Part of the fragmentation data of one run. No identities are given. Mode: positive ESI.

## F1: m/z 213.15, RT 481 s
MZ	RA
60.0037	0.11
69.9549	0.12
88.0765	1.00
90.0922	0.21

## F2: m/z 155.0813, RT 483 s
MZ	RA
95.0611	0.52
109.0768	0.03
137.0714	1.00
138.0756	0.02
149.9724	0.04
155.0819	0.77

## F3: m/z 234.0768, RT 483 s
MZ	RA
71.0514	0.04
95.9616	0.04
104.9600	0.05
112.0740	0.26
121.9533	0.04
144.9935	1.00
179.1770	0.05
201.8981	0.05
234.0774	0.63

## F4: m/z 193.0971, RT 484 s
MZ	RA
94.0659	0.08
105.0704	0.05
122.0602	0.33
130.0657	1.00
136.0764	0.45
146.0602	0.24
148.0762	0.73
150.0551	0.08
158.0602	0.34
164.0709	0.06
174.0555	0.06
176.0709	0.28
193.0981	0.07

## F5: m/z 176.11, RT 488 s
MZ	RA
98.9848	0.03
120.0816	0.02
129.0218	0.04
129.1051	1.00
130.0657	0.14
140.0797	0.04
148.0762	0.13
149.0239	0.04
157.0165	0.09
159.0142	0.05

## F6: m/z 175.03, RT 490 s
MZ	RA
84.0453	0.03
97.0290	0.03
98.9849	0.15
118.9091	0.02
118.9186	0.03
128.1016	0.10
129.0218	0.29
129.1051	1.00
130.0653	0.13
140.0808	0.03
146.0605	0.27
147.0638	0.03
148.0760	0.11
156.0657	0.10
157.0168	0.63
175.0274	0.90

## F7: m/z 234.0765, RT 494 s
MZ	RA
59.0499	0.04
83.0318	0.04
112.0740	0.29
122.1259	0.04
124.8811	0.04
144.9933	1.00
158.1057	0.04
234.0775	0.75

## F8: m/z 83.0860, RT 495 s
MZ	RA
53.0033	0.03
53.0396	0.02
55.0553	1.00
83.0864	0.14

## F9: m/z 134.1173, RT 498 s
MZ	RA
58.0661	0.02
72.0817	0.03
74.0610	0.03
98.0972	1.00
99.1007	0.04
116.1077	0.29
134.1179	0.42

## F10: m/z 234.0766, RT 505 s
MZ	RA
112.0739	0.29
144.9932	1.00
146.9253	0.06
189.0702	0.06
234.0772	0.73

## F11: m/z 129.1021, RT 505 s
MZ	RA
55.0551	0.02
70.0660	0.01
72.0818	0.02
83.0612	0.02
84.0451	0.03
84.0815	0.33
86.0605	0.01
88.0766	0.02
98.0723	0.01
111.0814	0.02
111.0920	0.08
112.0764	0.08
117.1005	0.01
121.9236	0.01
129.1029	1.00

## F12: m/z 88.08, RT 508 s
MZ	RA
70.0661	0.31
72.0452	0.06
72.0817	0.13
88.0765	1.00

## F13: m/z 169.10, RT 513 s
MZ	RA
109.0766	0.38
123.0919	0.03
151.0510	0.04
151.0870	1.00
152.0906	0.04
169.0975	0.87

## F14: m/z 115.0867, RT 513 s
MZ	RA
56.0505	0.01
68.0505	0.01
69.0708	0.02
70.0660	0.09
71.0499	0.01
79.0550	0.01
86.0606	0.01
88.0765	0.03
96.0815	0.01
97.0767	0.12
98.0607	0.20
98.0977	0.01
99.0638	0.01
112.9443	0.01
115.0871	1.00

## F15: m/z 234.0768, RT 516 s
MZ	RA
107.0113	0.04
112.0737	0.30
121.1357	0.04
144.9936	1.00
234.0766	0.67

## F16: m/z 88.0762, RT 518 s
MZ	RA
70.0661	0.29
72.0454	0.04
72.0817	0.19
88.0765	1.00

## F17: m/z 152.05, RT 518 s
MZ	RA
58.0662	0.14
59.0740	0.27
89.0608	0.05
109.0766	0.14
152.0476	1.00

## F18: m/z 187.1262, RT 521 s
MZ	RA
53.9642	0.02
83.0864	0.14
88.0223	1.00
91.9593	0.02
104.9930	0.33
105.0486	0.04
116.9612	0.02
118.0992	0.03
143.0086	0.04
146.0615	0.04
169.1279	0.04
177.8266	0.02
187.1266	0.51

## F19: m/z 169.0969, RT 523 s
MZ	RA
109.0766	0.49
110.0800	0.02
151.0869	1.00
152.0906	0.05
169.0975	0.79

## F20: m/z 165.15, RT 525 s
MZ	RA
87.1008	0.02
88.1067	0.63
101.0086	0.08
119.0195	0.42
120.0206	0.02
124.0243	0.09
137.0297	0.10
142.0353	1.00
143.0364	0.15
148.1273	0.42
160.0458	0.15

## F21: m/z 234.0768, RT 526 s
MZ	RA
62.9531	0.04
112.0741	0.43
144.9934	1.00
234.0772	0.80

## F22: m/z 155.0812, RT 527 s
MZ	RA
95.0610	0.55
109.0764	0.03
131.9618	0.05
137.0712	1.00
138.0750	0.06
149.9720	0.05
155.0818	0.42

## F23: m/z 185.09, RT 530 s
MZ	RA
85.9121	0.04
100.0475	0.04
101.9504	0.06
102.9690	0.04
120.9793	0.09
125.0717	0.22
139.0870	0.43
140.1662	0.04
157.0979	0.30
167.1491	0.04
185.0926	1.00

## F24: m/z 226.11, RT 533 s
MZ	RA
60.0455	1.00
69.9899	0.02
77.9196	0.02
90.0557	0.05
107.0500	0.03
114.9618	0.04
198.2248	0.02
209.1288	0.39
210.1313	0.03
226.1065	0.05

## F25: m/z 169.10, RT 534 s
MZ	RA
79.9235	0.06
86.0652	0.05
108.0321	0.07
109.0767	0.47
151.0518	0.09
151.0868	1.00
169.0974	0.73

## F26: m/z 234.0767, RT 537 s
MZ	RA
55.5473	0.04
62.6152	0.04
64.2147	0.05
82.4240	0.05
112.0739	0.21
125.5271	0.05
144.9933	1.00
234.0777	0.52

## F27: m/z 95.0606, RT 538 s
MZ	RA
54.0349	0.12
68.0504	0.13
95.0611	1.00

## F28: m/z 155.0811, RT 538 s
MZ	RA
95.0611	0.44
109.0766	0.03
137.0713	1.00
138.0747	0.05
155.0818	0.36

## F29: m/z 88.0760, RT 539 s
MZ	RA
70.0661	0.33
72.0452	0.05
72.0817	0.15
88.0765	1.00

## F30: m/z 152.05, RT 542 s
MZ	RA
58.0662	0.23
59.0740	0.26
65.0935	0.02
75.0228	0.03
130.1623	0.03
152.0477	1.00

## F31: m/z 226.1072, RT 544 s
MZ	RA
56.0505	0.03
60.0454	1.00
72.0452	0.02
90.0557	0.26
107.0498	0.04
184.9350	0.02
208.0963	0.02
209.1286	0.02
226.1086	0.17

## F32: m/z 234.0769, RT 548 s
MZ	RA
50.0616	0.03
63.0232	0.04
101.9070	0.05
112.0741	0.36
144.9934	1.00
217.1676	0.04
226.8363	0.05
234.0775	0.76

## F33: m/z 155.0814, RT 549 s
MZ	RA
95.0611	0.43
109.0768	0.04
131.9617	0.02
137.0713	1.00
138.0750	0.05
155.0819	0.38

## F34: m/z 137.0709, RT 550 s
MZ	RA
69.9860	0.03
76.1071	0.03
95.0611	1.00
96.0646	0.06
97.8764	0.04
109.0767	0.07
120.0449	0.16
127.8830	0.05
137.0713	0.85

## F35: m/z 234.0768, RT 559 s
MZ	RA
112.0739	0.22
135.8992	0.02
144.9933	1.00
191.7948	0.02
206.8016	0.03
234.0774	0.64

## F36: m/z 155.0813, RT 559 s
MZ	RA
95.0611	0.60
98.9848	0.03
131.9619	0.07
137.0713	1.00
149.9723	0.16
155.0818	0.44

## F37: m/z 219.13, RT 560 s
MZ	RA
60.0818	0.31
116.0709	0.03
134.9261	0.03
160.0607	1.00
212.8455	0.03

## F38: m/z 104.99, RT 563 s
MZ	RA
58.0661	0.08
60.0818	0.44
70.0661	0.86
88.0765	1.00

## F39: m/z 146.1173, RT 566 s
MZ	RA
50.0330	0.01
55.0554	0.14
79.8888	0.01
83.0500	0.08
84.0816	0.12
91.9099	0.02
100.0758	0.02
101.0605	0.64
105.1328	0.02
121.9667	0.02
123.9649	0.10
128.1074	0.21
146.1180	1.00

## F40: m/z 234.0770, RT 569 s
MZ	RA
112.0739	0.28
144.9934	1.00
199.9619	0.02
234.0776	0.58

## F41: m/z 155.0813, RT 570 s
MZ	RA
59.0740	0.02
95.0612	0.50
110.9016	0.02
131.9619	0.08
137.0714	1.00
138.0749	0.04
149.9724	0.11
155.0819	0.39

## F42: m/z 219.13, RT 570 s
MZ	RA
58.9489	0.04
60.0818	0.42
92.0336	0.05
152.8878	0.05
160.0609	1.00
177.9616	0.05
209.9135	0.06

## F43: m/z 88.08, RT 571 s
MZ	RA
70.0661	0.35
72.0454	0.05
72.0817	0.18
88.0765	1.00

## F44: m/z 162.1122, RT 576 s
MZ	RA
55.0552	0.10
72.0453	0.03
73.0657	0.22
84.0817	0.13
90.0557	0.29
102.0921	0.68
103.0956	0.01
105.0342	0.08
144.1020	0.02
162.1129	1.00

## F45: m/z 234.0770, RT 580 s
MZ	RA
112.0739	0.30
115.9019	0.02
144.9935	1.00
205.9260	0.02
234.0778	0.65

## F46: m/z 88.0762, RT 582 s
MZ	RA
68.0505	0.01
70.0661	0.33
72.0453	0.03
72.0818	0.18
88.0765	1.00

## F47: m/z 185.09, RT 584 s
MZ	RA
95.9187	0.02
96.9427	0.02
120.9794	0.03
125.0714	0.11
149.0713	0.56
167.0819	0.76
168.0847	0.04
185.0925	1.00

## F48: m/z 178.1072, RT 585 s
MZ	RA
58.0663	0.03
88.0223	0.20
88.0765	0.10
114.0917	0.20
132.1024	0.98
133.1058	0.04
149.0239	0.05
178.1080	1.00

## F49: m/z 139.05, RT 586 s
MZ	RA
56.9658	0.13
71.9529	0.08
74.0974	0.04
93.0454	0.05
95.0611	0.04
98.9761	0.96
116.9865	1.00
121.0402	0.74
134.9969	0.68
139.0506	0.34

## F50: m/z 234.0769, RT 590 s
MZ	RA
78.9645	0.02
112.0739	0.28
140.8796	0.02
144.9935	1.00
234.0772	0.65

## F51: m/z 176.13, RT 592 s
MZ	RA
57.0573	0.03
69.9976	0.02
85.0656	0.12
98.9849	0.13
129.1051	0.12
130.1231	0.45
149.0239	0.17
176.1285	1.00

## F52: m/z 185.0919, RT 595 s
MZ	RA
50.0035	0.02
95.0112	0.03
102.9688	0.03
118.9901	0.03
120.9791	0.03
125.0715	0.07
149.0713	0.65
167.0821	0.85
185.0925	1.00

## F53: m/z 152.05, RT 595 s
MZ	RA
58.0662	0.25
59.0740	0.26
79.0222	0.04
134.0596	0.03
152.0476	1.00

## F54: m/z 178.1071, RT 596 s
MZ	RA
88.0224	0.16
88.0766	0.08
114.0920	0.13
132.1023	1.00
133.1060	0.03
149.0242	0.05
178.1079	0.95

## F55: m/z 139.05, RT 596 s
MZ	RA
56.9659	0.11
71.9529	0.07
74.0973	0.02
93.0456	0.04
98.9761	0.98
116.9865	1.00
121.0402	0.49
134.9969	0.71
139.0504	0.19

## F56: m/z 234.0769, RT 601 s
MZ	RA
112.0740	0.33
144.9933	1.00
234.0775	0.68

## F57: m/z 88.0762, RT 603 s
MZ	RA
70.0661	0.38
72.0455	0.04
72.0817	0.16
88.0765	1.00

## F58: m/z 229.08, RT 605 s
MZ	RA
63.0840	0.02
100.0763	0.04
181.0981	0.05
204.0211	0.02
211.0720	0.35
211.1100	0.02
229.0826	1.00

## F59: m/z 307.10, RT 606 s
MZ	RA
74.0930	0.02
85.0290	0.02
100.0762	0.03
108.0127	0.02
128.0711	0.04
130.0873	0.04
146.0816	1.00
173.0735	0.03
212.8416	0.03
219.1745	0.11
307.1007	0.78

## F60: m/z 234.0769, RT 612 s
MZ	RA
112.0738	0.27
144.9934	1.00
234.0777	0.72

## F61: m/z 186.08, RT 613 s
MZ	RA
70.0660	0.03
87.0450	0.05
88.0223	0.25
100.0761	0.03
114.0554	0.05
128.0709	0.30
130.0869	0.08
140.0709	0.37
143.0457	0.14
144.8494	0.02
145.0611	0.04
149.0710	0.03
158.0818	1.00
186.0765	0.56

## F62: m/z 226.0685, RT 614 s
MZ	RA
60.0455	1.00
90.0559	0.05
107.0497	0.04
226.0693	0.30

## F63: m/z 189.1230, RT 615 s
MZ	RA
70.0661	0.28
84.0817	0.04
112.0763	1.00
116.0710	0.03
126.0919	0.09
129.1027	0.18
130.0867	0.16
144.1023	0.05
149.0239	0.08
154.0868	0.04
172.0971	0.12
189.1239	0.39

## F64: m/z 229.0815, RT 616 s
MZ	RA
68.0222	0.02
70.0661	0.04
71.0251	0.02
83.0862	0.02
85.0290	0.02
97.0291	0.02
134.0447	0.02
182.9426	0.02
211.0717	0.41
229.0827	1.00

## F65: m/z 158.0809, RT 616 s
MZ	RA
56.0505	0.20
58.0662	0.26
68.0504	0.11
70.0296	0.05
70.0661	0.34
74.9319	0.26
76.9289	0.22
82.0662	0.09
86.0610	0.12
88.0765	0.25
100.0764	0.75
112.0763	1.00
113.0716	0.12
114.0554	0.22
128.0712	0.45
130.0867	0.64
140.0709	0.31
158.0816	0.11

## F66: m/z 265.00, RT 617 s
MZ	RA
155.0815	0.05
175.0395	0.14
219.0650	0.07
223.9774	0.36
241.0238	0.04
241.9881	1.00
256.0036	0.33

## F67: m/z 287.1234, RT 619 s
MZ	RA
83.0500	0.36
186.9639	0.07
211.1082	0.02
227.1033	0.02
241.1184	0.20
258.9108	0.01
269.1147	0.08
281.2326	0.01
287.1247	1.00

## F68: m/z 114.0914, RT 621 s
MZ	RA
53.0031	0.01
55.0189	0.03
67.0554	0.01
68.0505	0.13
68.9979	0.01
69.0345	0.05
69.0708	0.07
70.0661	0.17
71.0500	0.03
79.0550	0.07
85.0291	0.01
86.0609	0.08
95.0612	0.02
96.0815	0.03
97.0293	0.03
97.0659	0.02
114.0919	1.00

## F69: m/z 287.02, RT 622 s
MZ	RA
55.0553	0.03
83.0500	1.00
84.0533	0.05
160.9668	0.02
186.9633	0.19
241.1190	0.09
287.0160	0.18

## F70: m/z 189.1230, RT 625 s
MZ	RA
70.0661	0.25
112.0763	1.00
113.0798	0.03
129.1027	0.19
130.0867	0.12
154.0873	0.03
172.0973	0.13
189.1238	0.37

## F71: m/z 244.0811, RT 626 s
MZ	RA
70.0660	0.02
84.0452	0.13
97.0292	0.38
130.0504	1.00
142.0497	0.04
180.0661	0.13
226.0708	0.31
244.0803	0.03

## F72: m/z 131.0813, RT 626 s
MZ	RA
56.0505	0.33
58.0662	0.25
60.0453	0.15
70.0660	0.15
72.0454	0.04
72.0692	0.20
73.0293	0.04
74.0609	0.03
84.0452	0.58
85.0292	0.12
85.0769	0.40
86.0608	0.16
86.0972	0.03
87.0926	0.13
88.0401	0.53
102.0556	1.00
114.0555	0.15
131.0817	0.99

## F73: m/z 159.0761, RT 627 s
MZ	RA
58.0662	0.05
70.0662	0.06
76.9288	0.09
85.0769	0.09
87.0925	0.04
88.0401	0.03
102.0556	0.11
113.0714	0.06
114.0557	0.10
131.0819	1.00
159.0770	0.08

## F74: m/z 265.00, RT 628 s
MZ	RA
95.8645	0.03
102.0822	0.03
223.9776	0.34
241.0319	0.06
241.9880	1.00
247.0722	0.05
256.0034	0.20
265.0039	0.73

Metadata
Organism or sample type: Burkholderia_sp
MS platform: Q Exactive
Preparation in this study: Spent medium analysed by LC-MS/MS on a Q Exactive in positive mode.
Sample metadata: strain: URHA0054; method: Q Exactive, positive mode, LC-MS/MS; treatment: bacterial isolate incubation in plant exudates; material: spent medium
Study: Avena isolates exudates uptake
Accession: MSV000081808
